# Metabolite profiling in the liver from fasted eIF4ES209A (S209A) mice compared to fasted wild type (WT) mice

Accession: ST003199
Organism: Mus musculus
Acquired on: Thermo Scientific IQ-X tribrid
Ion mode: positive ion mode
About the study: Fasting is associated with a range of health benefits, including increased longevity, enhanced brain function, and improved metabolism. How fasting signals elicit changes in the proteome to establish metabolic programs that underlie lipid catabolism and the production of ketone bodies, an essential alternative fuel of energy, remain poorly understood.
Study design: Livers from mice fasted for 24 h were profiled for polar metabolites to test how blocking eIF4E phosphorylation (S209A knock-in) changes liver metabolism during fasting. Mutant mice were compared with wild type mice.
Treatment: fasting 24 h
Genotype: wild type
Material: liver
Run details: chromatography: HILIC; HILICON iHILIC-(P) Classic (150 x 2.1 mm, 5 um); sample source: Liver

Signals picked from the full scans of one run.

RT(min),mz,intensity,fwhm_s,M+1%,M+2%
2.75,357.214,1.8e5,18,23,-
2.75,358.150,4.1e4,11,-,-
2.78,274.140,2.3e5,12,14,-
2.78,316.212,2.2e5,20,18,-
2.78,118.086,1.3e5,14,-,-
2.78,128.082,1.1e5,15,-,-
2.78,282.143,1.0e5,18,-,-
2.78,218.114,1.0e5,11,-,-
2.78,252.109,1.0e5,9,-,-
2.78,185.092,9.0e4,14,-,-
2.78,250.065,4.3e4,9,-,-
2.78,200.103,4.1e4,11,-,-
2.80,193.109,1.1e5,11,-,-
2.80,312.016,7.0e4,11,-,-
2.80,250.070,6.5e4,14,-,-
2.80,523.227,6.2e4,6,-,-
2.80,140.071,5.0e4,15,-,-
2.80,246.153,4.8e4,23,-,-
2.80,210.043,4.4e4,9,-,-
2.80,140.034,4.4e4,8,-,-
2.80,201.087,3.9e4,8,-,-
2.83,232.118,5.5e5,14,10,-
2.83,226.144,5.0e5,15,14,-
2.83,170.081,4.7e5,11,10,-
2.83,269.161,4.1e5,20,-,-
2.83,88.039,2.4e5,9,-,-
2.83,443.172,1.0e5,14,-,-
2.83,140.082,1.0e5,12,-,-
2.83,311.160,1.0e5,14,-,-
2.83,212.105,8.0e4,20,-,-
2.83,266.089,7.3e4,12,-,-
2.83,102.037,7.0e4,11,-,-
2.83,353.043,7.0e4,9,-,-
2.83,232.083,7.0e4,11,-,-
2.83,220.133,6.2e4,12,-,-
2.83,280.129,6.2e4,15,-,-
2.83,298.117,5.8e4,18,-,-
2.83,203.103,4.7e4,14,-,-
2.83,97.029,4.2e4,8,-,-
2.85,223.108,1.6e5,12,-,-
